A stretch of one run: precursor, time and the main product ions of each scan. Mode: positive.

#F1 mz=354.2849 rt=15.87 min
103.056 = 100
175.047 = 74
266.867 = 3
291.265 = 1
294.128 = 1
309.225 = 8
313.159 = 1
336.338 = 12
337.197 = 32

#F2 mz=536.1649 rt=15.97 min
104.107 = 3
147.066 = 5
149.045 = 60
165.068 = 1
167.055 = 13
184.073 = 13
221.084 = 13
223.063 = 10
225.042 = 5
239.094 = 6
281.051 = 82
283.029 = 1
297.082 = 1
299.062 = 100
326.966 = 8
341.018 = 12
344.976 = 27
355.070 = 3
359.028 = 15
399.005 = 1
415.037 = 39
417.855 = 1
503.107 = 1

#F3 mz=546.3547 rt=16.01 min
125.040 = 1
184.031 = 93
184.853 = 3
287.273 = 1
361.289 = 7
403.327 = 2
441.345 = 2
459.314 = 1
483.373 = 4
485.181 = 5
501.223 = 3
528.377 = 100
529.391 = 46

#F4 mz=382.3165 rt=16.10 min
103.025 = 100
119.100 = 2
137.115 = 2
138.118 = 2
175.125 = 59
217.187 = 2
251.177 = 2
253.237 = 1
266.317 = 2
284.249 = 3
296.107 = 2
308.243 = 4
310.220 = 2
319.282 = 4
320.154 = 2
322.353 = 7
324.087 = 2
326.321 = 2
335.825 = 2
337.144 = 41
337.818 = 3
339.143 = 2
340.344 = 2
341.300 = 2
346.249 = 4
352.191 = 1
364.256 = 16
365.202 = 7

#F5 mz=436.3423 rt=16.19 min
98.973 = 1
113.099 = 1
141.113 = 2
282.236 = 9
289.184 = 2
293.169 = 1
307.139 = 23
322.960 = 2
323.944 = 2
324.883 = 4
327.188 = 1
348.245 = 1
362.393 = 2
373.201 = 6
375.857 = 2
377.187 = 1
379.033 = 1
391.239 = 100
392.385 = 1
393.203 = 1
395.839 = 1
400.109 = 1
418.210 = 22
419.267 = 5
436.342 = 2

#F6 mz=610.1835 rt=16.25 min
100.113 = 1
149.045 = 18
167.055 = 4
184.073 = 29
221.084 = 29
225.043 = 3
239.095 = 14
266.999 = 7
268.979 = 2
281.051 = 18
285.010 = 34
299.062 = 20
326.965 = 2
344.977 = 5
355.070 = 100
373.080 = 2
400.985 = 12
415.036 = 8
418.996 = 7
425.325 = 4
489.063 = 1

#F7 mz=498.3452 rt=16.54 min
124.989 = 1
184.022 = 70
185.022 = 33
186.019 = 23
417.356 = 1
435.359 = 7
443.069 = 13
453.223 = 7
478.418 = 3
480.375 = 100
481.370 = 6

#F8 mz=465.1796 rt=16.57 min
255.240 = 1
283.124 = 2
331.162 = 4
369.288 = 1
377.194 = 5
386.198 = 1
387.191 = 67
388.261 = 1
402.103 = 3
405.040 = 2
409.101 = 21
419.384 = 2
420.349 = 3
433.159 = 100
434.165 = 4
446.429 = 2
447.349 = 10
448.141 = 5

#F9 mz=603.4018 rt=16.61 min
255.196 = 2
265.189 = 2
267.270 = 2
319.319 = 2
321.153 = 2
341.303 = 2
359.041 = 1
444.385 = 2
478.385 = 2
493.305 = 2
518.338 = 49
519.416 = 2
521.449 = 2
522.318 = 2
529.518 = 2
539.399 = 2
540.443 = 1
543.162 = 2
545.343 = 100
546.176 = 3
552.697 = 1
557.791 = 2
558.537 = 2
559.543 = 2
568.252 = 3
585.307 = 8
586.451 = 3
594.627 = 1

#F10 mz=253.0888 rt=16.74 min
111.098 = 4
121.138 = 2
123.157 = 3
137.066 = 7
139.087 = 2
149.170 = 4
151.070 = 12
153.035 = 5
161.195 = 2
163.198 = 2
169.010 = 10
175.136 = 3
176.862 = 6
179.225 = 3
183.197 = 5
193.136 = 22
195.030 = 57
197.216 = 17
207.210 = 22
208.094 = 3
209.106 = 4
210.187 = 3
211.032 = 72
217.174 = 40
221.127 = 3
225.191 = 4
226.064 = 4
235.181 = 100

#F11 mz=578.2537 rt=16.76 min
184.093 = 2
238.193 = 2
249.988 = 7
266.149 = 2
267.980 = 14
278.029 = 5
294.007 = 10
305.079 = 2
321.974 = 100
322.973 = 2
364.331 = 2
393.246 = 2
448.324 = 2
449.241 = 11
488.266 = 10
494.307 = 3
501.377 = 2
504.365 = 4
505.170 = 2
515.149 = 2
517.356 = 2
518.384 = 7
520.349 = 3
533.360 = 4
535.330 = 3
548.394 = 4
560.279 = 84
561.241 = 4

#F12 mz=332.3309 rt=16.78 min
91.091 = 11
109.135 = 7
119.099 = 63
119.961 = 4
169.179 = 21
176.116 = 8
185.092 = 16
191.021 = 5
211.189 = 11
212.179 = 77
213.130 = 8
214.226 = 29
240.275 = 11
241.249 = 5
250.242 = 6
251.301 = 13
252.975 = 5
255.009 = 16
262.246 = 4
269.140 = 18
272.133 = 9
273.008 = 6
273.902 = 6
287.171 = 100
290.318 = 33
304.303 = 9
314.282 = 41
315.247 = 57

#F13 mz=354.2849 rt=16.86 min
103.052 = 100
119.058 = 1
175.068 = 76
176.038 = 1
267.081 = 4
309.251 = 5
318.277 = 1
336.407 = 12
337.274 = 37

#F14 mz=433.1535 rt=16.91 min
127.080 = 6
141.083 = 9
208.991 = 4
210.978 = 9
215.179 = 8
223.062 = 6
225.026 = 5
244.960 = 8
269.045 = 6
271.177 = 12
275.129 = 11
279.171 = 27
289.205 = 9
319.054 = 8
320.953 = 100
321.906 = 11
322.900 = 68
335.200 = 83
369.290 = 5
370.289 = 7
373.104 = 7
375.073 = 9
377.106 = 90
378.168 = 12
387.462 = 5
388.416 = 14
414.424 = 6
415.337 = 38

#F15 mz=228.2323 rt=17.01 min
88.124 = 13
95.109 = 4
112.080 = 4
127.124 = 3
137.930 = 2
142.032 = 3
157.033 = 5
168.122 = 8
169.072 = 14
170.092 = 13
170.893 = 1
173.027 = 2
175.206 = 8
183.146 = 11
183.940 = 5
186.164 = 15
187.112 = 5
193.074 = 8
196.115 = 4
197.912 = 2
201.032 = 3
210.204 = 100
211.140 = 31
213.167 = 5

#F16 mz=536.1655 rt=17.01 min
147.066 = 4
149.045 = 59
167.055 = 11
176.992 = 2
184.074 = 1
195.003 = 5
221.084 = 13
223.063 = 10
225.043 = 4
239.094 = 5
281.051 = 86
283.028 = 2
297.083 = 2
299.062 = 100
326.966 = 7
341.018 = 11
341.306 = 2
344.976 = 23
355.070 = 3
359.028 = 14
395.279 = 2
399.007 = 1
415.037 = 46
503.110 = 2

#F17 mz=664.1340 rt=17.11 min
184.061 = 24
255.128 = 8
266.106 = 8
434.293 = 7
479.332 = 18
505.496 = 13
518.523 = 9
523.433 = 8
552.354 = 15
566.436 = 13
577.346 = 7
583.437 = 11
590.467 = 8
601.374 = 7
602.809 = 7
606.714 = 9
607.517 = 39
608.440 = 59
618.341 = 16
619.407 = 17
621.448 = 100
628.391 = 10
629.454 = 10
632.364 = 17
633.732 = 7
645.719 = 45
646.447 = 54
647.505 = 63

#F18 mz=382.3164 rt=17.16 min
87.108 = 1
100.123 = 1
101.050 = 6
103.073 = 100
164.124 = 1
175.083 = 46
178.120 = 1
220.178 = 1
237.229 = 1
265.021 = 2
283.214 = 2
294.246 = 4
297.719 = 2
301.293 = 2
307.256 = 1
308.238 = 4
319.283 = 4
321.654 = 3
322.335 = 2
323.361 = 2
324.247 = 3
325.304 = 5
337.152 = 38
338.075 = 3
346.264 = 3
355.176 = 1
364.226 = 23
365.255 = 12

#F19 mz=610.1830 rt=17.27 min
104.108 = 1
147.066 = 1
149.045 = 18
167.056 = 3
184.073 = 16
221.084 = 27
225.042 = 2
239.095 = 11
266.999 = 5
268.979 = 1
281.051 = 15
285.010 = 29
299.061 = 17
326.965 = 2
344.976 = 5
355.070 = 100
373.079 = 1
400.984 = 12
415.036 = 9
418.995 = 6
425.325 = 3
489.056 = 1

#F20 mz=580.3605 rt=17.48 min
125.009 = 2
184.057 = 100
324.106 = 3
434.243 = 3
439.348 = 5
478.423 = 1
517.402 = 2
524.016 = 2
535.381 = 2
550.191 = 24
562.265 = 11
563.431 = 1

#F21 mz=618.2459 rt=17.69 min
140.057 = 2
166.910 = 4
184.021 = 7
208.026 = 3
225.997 = 100
226.869 = 3
289.075 = 10
305.958 = 31
344.067 = 7
346.060 = 14
477.398 = 3
478.369 = 93
479.322 = 4
497.411 = 4
500.442 = 6
516.374 = 8
518.694 = 3
537.416 = 2
541.149 = 6
557.700 = 2
558.441 = 7
559.364 = 5
560.414 = 3
573.473 = 10
574.445 = 60
582.318 = 3
600.306 = 84
601.346 = 15

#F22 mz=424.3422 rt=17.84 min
123.108 = 2
149.145 = 1
157.061 = 1
175.147 = 1
189.160 = 1
230.270 = 1
235.264 = 1
245.307 = 7
263.201 = 16
264.235 = 1
270.308 = 4
281.267 = 2
295.164 = 2
361.350 = 2
364.287 = 2
365.289 = 100
366.216 = 9
379.291 = 13
406.313 = 18
407.331 = 37

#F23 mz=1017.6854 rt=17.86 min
104.107 = 18
125.000 = 2
184.073 = 100
478.329 = 5
496.339 = 20
522.355 = 5

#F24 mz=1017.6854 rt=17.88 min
478.297 = 12
496.350 = 86
497.305 = 2
504.434 = 10
510.408 = 8
522.382 = 100
523.397 = 2
536.388 = 7
625.485 = 37
679.469 = 7
958.730 = 2
999.746 = 2

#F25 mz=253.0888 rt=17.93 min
97.078 = 3
109.123 = 6
119.127 = 2
125.096 = 3
127.101 = 2
141.106 = 3
152.948 = 3
155.080 = 4
167.113 = 2
169.004 = 8
178.083 = 4
180.060 = 2
193.105 = 12
194.042 = 3
194.966 = 37
197.150 = 20
207.247 = 8
210.043 = 2
211.060 = 51
211.966 = 6
217.167 = 16
223.167 = 2
225.217 = 6
225.976 = 2
233.075 = 2
234.115 = 3
235.122 = 100
235.973 = 3

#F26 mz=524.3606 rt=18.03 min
124.931 = 2
183.990 = 100
184.992 = 24
186.027 = 13
339.334 = 11
419.301 = 1
429.207 = 2
443.254 = 2
446.973 = 2
461.169 = 8
463.386 = 2
464.173 = 2
465.238 = 1
466.341 = 2
478.374 = 8
479.438 = 9
488.417 = 1
496.343 = 6
497.467 = 1
504.505 = 2
505.390 = 7
506.361 = 88
507.282 = 5
515.900 = 2

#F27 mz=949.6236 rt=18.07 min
269.114 = 10
321.938 = 12
447.390 = 17
508.655 = 23
548.526 = 10
561.337 = 14
572.376 = 15
583.387 = 17
593.295 = 36
623.337 = 14
631.736 = 23
641.575 = 11
664.329 = 10
688.584 = 12
761.462 = 18
764.788 = 38
775.586 = 13
799.068 = 19
804.418 = 13
809.949 = 16
861.744 = 12
862.502 = 13
868.338 = 11
875.904 = 29
885.719 = 17
889.271 = 24
890.001 = 20
931.648 = 100

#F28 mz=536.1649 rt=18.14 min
100.112 = 1
104.107 = 2
147.065 = 5
149.045 = 60
167.055 = 14
173.081 = 1
184.073 = 4
195.004 = 1
221.084 = 14
223.064 = 11
225.043 = 5
239.095 = 5
281.051 = 79
283.032 = 2
297.084 = 1
299.062 = 100
326.966 = 7
341.018 = 10
344.976 = 28
355.069 = 3
359.028 = 16
399.006 = 2
415.037 = 40
417.859 = 1
503.106 = 1

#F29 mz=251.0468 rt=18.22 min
117.104 = 22
119.110 = 5
123.123 = 22
133.080 = 3
135.052 = 4
141.031 = 7
149.110 = 5
153.123 = 4
162.945 = 6
165.022 = 5
167.129 = 6
169.063 = 3
175.087 = 24
177.161 = 2
178.226 = 2
191.241 = 12
193.151 = 7
195.172 = 9
204.099 = 4
205.210 = 9
207.124 = 9
208.019 = 2
209.104 = 13
215.165 = 24
217.205 = 2
223.256 = 6
233.183 = 100
234.079 = 4

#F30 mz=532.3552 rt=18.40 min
375.257 = 1
389.384 = 6
390.428 = 6
391.321 = 29
431.250 = 20
451.393 = 1
469.366 = 3
473.421 = 2
487.301 = 100
488.352 = 1
514.390 = 7
515.439 = 4

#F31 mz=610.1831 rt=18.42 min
100.112 = 4
149.045 = 16
167.055 = 3
184.073 = 32
185.076 = 1
203.007 = 1
221.084 = 28
225.043 = 2
239.095 = 13
262.079 = 1
266.999 = 5
281.051 = 14
285.009 = 29
299.062 = 20
326.965 = 2
339.039 = 1
341.017 = 1
344.976 = 6
355.070 = 100
373.080 = 2
400.985 = 12
415.037 = 9
418.995 = 6
425.326 = 4
489.061 = 1

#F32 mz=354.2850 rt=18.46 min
103.066 = 100
163.200 = 1
175.084 = 65
175.951 = 2
266.980 = 5
273.238 = 1
291.345 = 1
294.229 = 2
309.266 = 5
313.164 = 1
318.383 = 1
336.398 = 14
337.236 = 35
337.853 = 2

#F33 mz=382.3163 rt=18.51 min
103.024 = 100
109.104 = 2
152.120 = 2
168.045 = 2
175.004 = 68
175.835 = 4
179.171 = 2
193.219 = 2
228.131 = 2
241.114 = 2
252.106 = 2
260.276 = 2
284.311 = 3
293.926 = 3
295.189 = 3
309.333 = 3
319.270 = 6
325.060 = 4
337.169 = 39
338.126 = 4
339.239 = 3
341.152 = 4
346.385 = 10
347.270 = 5
350.100 = 2
355.020 = 3
364.274 = 47
365.387 = 17

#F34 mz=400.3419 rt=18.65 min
84.998 = 9
144.036 = 1
199.066 = 2
239.161 = 12
256.166 = 1
283.283 = 1
299.092 = 3
300.088 = 7
311.295 = 2
337.187 = 3
340.345 = 1
341.274 = 100
355.294 = 6
382.281 = 2
383.291 = 1
400.336 = 51

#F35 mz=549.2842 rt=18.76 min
183.998 = 48
185.068 = 20
207.990 = 3
219.258 = 3
237.299 = 4
291.222 = 4
363.240 = 3
364.315 = 5
377.227 = 4
391.381 = 7
420.329 = 4
444.291 = 7
461.055 = 7
462.392 = 5
475.387 = 7
485.388 = 4
486.319 = 7
488.354 = 4
489.326 = 6
491.260 = 21
493.298 = 5
503.521 = 5
504.501 = 13
513.571 = 6
530.584 = 16
531.399 = 100
532.402 = 17
540.859 = 11

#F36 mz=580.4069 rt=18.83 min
124.974 = 2
184.021 = 91
268.257 = 2
313.192 = 3
323.048 = 2
324.402 = 3
336.224 = 2
342.220 = 5
352.213 = 4
364.383 = 7
439.454 = 100
450.169 = 4
451.109 = 2
463.164 = 2
466.383 = 4
481.377 = 2
482.531 = 6
499.361 = 5
517.471 = 15
520.395 = 3
522.325 = 26
524.376 = 6
535.378 = 57
545.383 = 3
550.627 = 3
562.337 = 42
563.429 = 6
572.102 = 3

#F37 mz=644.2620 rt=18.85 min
225.925 = 15
289.033 = 1
305.906 = 5
346.089 = 2
416.265 = 1
461.422 = 1
503.479 = 1
504.422 = 12
506.269 = 2
526.430 = 1
527.441 = 1
542.390 = 2
549.146 = 1
563.475 = 1
567.427 = 2
580.394 = 1
581.326 = 5
583.546 = 2
585.381 = 5
586.377 = 2
598.720 = 3
599.556 = 2
600.484 = 15
608.345 = 4
614.379 = 1
625.380 = 3
626.313 = 100
627.452 = 15

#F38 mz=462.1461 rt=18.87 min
111.064 = 1
123.082 = 1
169.192 = 2
187.113 = 1
339.243 = 1
341.306 = 1
346.099 = 1
363.249 = 2
381.343 = 4
383.150 = 1
399.212 = 9
403.428 = 1
417.288 = 5
418.397 = 2
419.338 = 8
430.299 = 2
443.448 = 3
444.479 = 31
445.150 = 100
446.114 = 3

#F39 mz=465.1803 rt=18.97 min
113.071 = 3
114.119 = 1
123.103 = 1
171.169 = 1
195.014 = 2
212.984 = 24
258.940 = 100
259.730 = 2
307.190 = 1
308.136 = 1
387.190 = 2
405.303 = 3
407.201 = 1
409.073 = 33
419.315 = 3
420.230 = 11
433.219 = 2
446.393 = 2
447.417 = 11
448.184 = 8

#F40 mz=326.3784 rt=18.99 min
121.103 = 1
163.156 = 1
171.094 = 1
174.927 = 3
179.125 = 1
196.175 = 1
213.127 = 1
229.252 = 2
238.209 = 3
240.834 = 1
243.029 = 1
249.269 = 1
250.958 = 37
253.319 = 1
263.237 = 1
266.308 = 1
267.145 = 21
268.103 = 4
270.240 = 2
281.245 = 6
283.080 = 3
284.192 = 5
285.147 = 52
285.993 = 3
291.307 = 2
308.200 = 18
309.325 = 13
326.375 = 100

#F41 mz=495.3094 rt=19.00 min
99.027 = 3
104.107 = 9
107.957 = 3
109.100 = 3
116.017 = 3
140.993 = 3
142.992 = 21
147.020 = 38
165.031 = 12
184.073 = 19
195.024 = 87
202.214 = 3
209.039 = 21
211.018 = 9
217.016 = 3
225.034 = 10
240.915 = 3
243.047 = 5
255.171 = 9
259.066 = 8
266.789 = 4
267.163 = 96
270.329 = 3
285.174 = 100
289.006 = 67
303.186 = 8
306.120 = 3
466.473 = 3

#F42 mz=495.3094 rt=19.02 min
146.978 = 8
184.120 = 15
195.015 = 16
209.033 = 4
211.106 = 5
259.032 = 6
267.150 = 100
285.101 = 4
288.953 = 88
290.055 = 4
301.125 = 3
365.300 = 5
377.139 = 3
395.392 = 3
397.316 = 5
422.264 = 3
432.502 = 6
433.531 = 3
435.311 = 8
437.330 = 4
439.232 = 8
449.515 = 4
450.385 = 11
459.431 = 4
465.190 = 7
476.722 = 4
477.356 = 50
478.338 = 46

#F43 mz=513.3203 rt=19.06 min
194.911 = 13
243.168 = 9
285.004 = 9
327.264 = 6
351.260 = 8
373.147 = 13
383.207 = 6
385.324 = 8
414.316 = 11
432.454 = 12
450.368 = 52
451.465 = 8
452.420 = 6
453.289 = 32
454.357 = 9
455.257 = 42
456.226 = 6
457.151 = 22
467.244 = 19
468.262 = 100
469.337 = 23
470.347 = 11
471.260 = 6
494.462 = 11
495.373 = 78
496.387 = 43
504.367 = 10
506.718 = 7

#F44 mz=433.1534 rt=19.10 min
159.041 = 3
208.963 = 2
211.025 = 2
213.065 = 1
215.073 = 10
223.010 = 6
226.969 = 2
238.978 = 2
241.223 = 2
243.085 = 2
244.985 = 8
271.234 = 12
279.064 = 29
279.807 = 2
319.053 = 2
320.956 = 41
321.953 = 3
322.888 = 12
335.114 = 88
369.253 = 2
370.202 = 2
377.065 = 100
377.965 = 4
387.118 = 3
388.124 = 4
414.402 = 2
415.277 = 9
416.280 = 2

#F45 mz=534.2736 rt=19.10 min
97.065 = 2
100.112 = 8
104.107 = 4
119.086 = 1
123.081 = 1
124.076 = 4
141.125 = 1
142.100 = 1
169.084 = 1
184.073 = 4
193.879 = 1
213.165 = 1
215.143 = 1
223.051 = 3
243.176 = 1
244.998 = 2
271.204 = 4
279.114 = 8
321.029 = 10
335.177 = 12
367.290 = 2
374.836 = 1
376.174 = 3
377.091 = 36
377.179 = 4
433.154 = 100
433.244 = 5
474.877 = 2

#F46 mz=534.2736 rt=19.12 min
433.104 = 100
433.798 = 4
478.162 = 39
488.491 = 3
489.192 = 15
516.336 = 1

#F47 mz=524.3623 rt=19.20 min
184.025 = 18
185.015 = 7
186.026 = 4
273.239 = 2
339.348 = 7
366.281 = 1
419.401 = 1
443.394 = 1
447.136 = 1
461.406 = 5
463.225 = 26
464.246 = 5
465.160 = 1
466.408 = 1
478.225 = 1
479.249 = 21
504.414 = 3
505.371 = 12
506.386 = 100
507.317 = 6

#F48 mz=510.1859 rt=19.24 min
149.017 = 5
149.942 = 2
150.895 = 2
166.990 = 3
168.002 = 1
168.974 = 1
183.990 = 7
222.938 = 4
224.069 = 2
225.006 = 4
283.118 = 1
297.024 = 3
297.964 = 3
299.007 = 8
371.099 = 4
372.071 = 4
373.039 = 22
446.249 = 3
447.119 = 50
448.321 = 1
464.941 = 100
491.445 = 2
492.346 = 14
493.377 = 2

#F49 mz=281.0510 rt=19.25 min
104.942 = 4
111.054 = 4
123.047 = 3
125.076 = 2
135.089 = 2
139.096 = 4
142.105 = 3
149.130 = 4
151.137 = 5
161.171 = 2
165.197 = 3
166.105 = 2
169.176 = 4
177.126 = 2
185.200 = 2
193.137 = 4
207.207 = 10
210.160 = 2
221.077 = 51
223.067 = 6
224.212 = 2
235.215 = 3
239.017 = 4
245.191 = 22
246.187 = 10
262.238 = 5
263.174 = 100
264.212 = 21

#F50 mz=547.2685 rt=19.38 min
238.995 = 6
306.067 = 5
331.294 = 4
353.196 = 7
355.206 = 4
362.248 = 16
382.467 = 5
389.116 = 9
407.128 = 10
433.002 = 4
442.302 = 5
459.262 = 7
466.380 = 11
471.180 = 11
473.577 = 5
484.337 = 8
485.980 = 12
487.230 = 15
489.323 = 13
491.228 = 32
501.578 = 9
502.299 = 16
503.180 = 7
505.213 = 8
511.315 = 9
529.280 = 100
530.292 = 36
538.920 = 4

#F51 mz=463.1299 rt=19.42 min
99.053 = 3
113.033 = 25
123.059 = 3
127.134 = 3
141.053 = 2
171.083 = 27
260.994 = 3
271.190 = 2
289.039 = 5
307.153 = 16
334.240 = 5
363.193 = 3
365.306 = 3
383.315 = 4
387.296 = 3
390.405 = 3
400.415 = 2
401.326 = 10
404.212 = 6
405.703 = 4
407.793 = 3
419.191 = 89
421.995 = 2
428.703 = 2
445.424 = 13
446.291 = 36
447.103 = 100
447.889 = 5

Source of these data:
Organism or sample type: Mus musculus
Acquired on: LTQ Orbitrap Velos Pro
Time: 4 days
Material: lung
Method: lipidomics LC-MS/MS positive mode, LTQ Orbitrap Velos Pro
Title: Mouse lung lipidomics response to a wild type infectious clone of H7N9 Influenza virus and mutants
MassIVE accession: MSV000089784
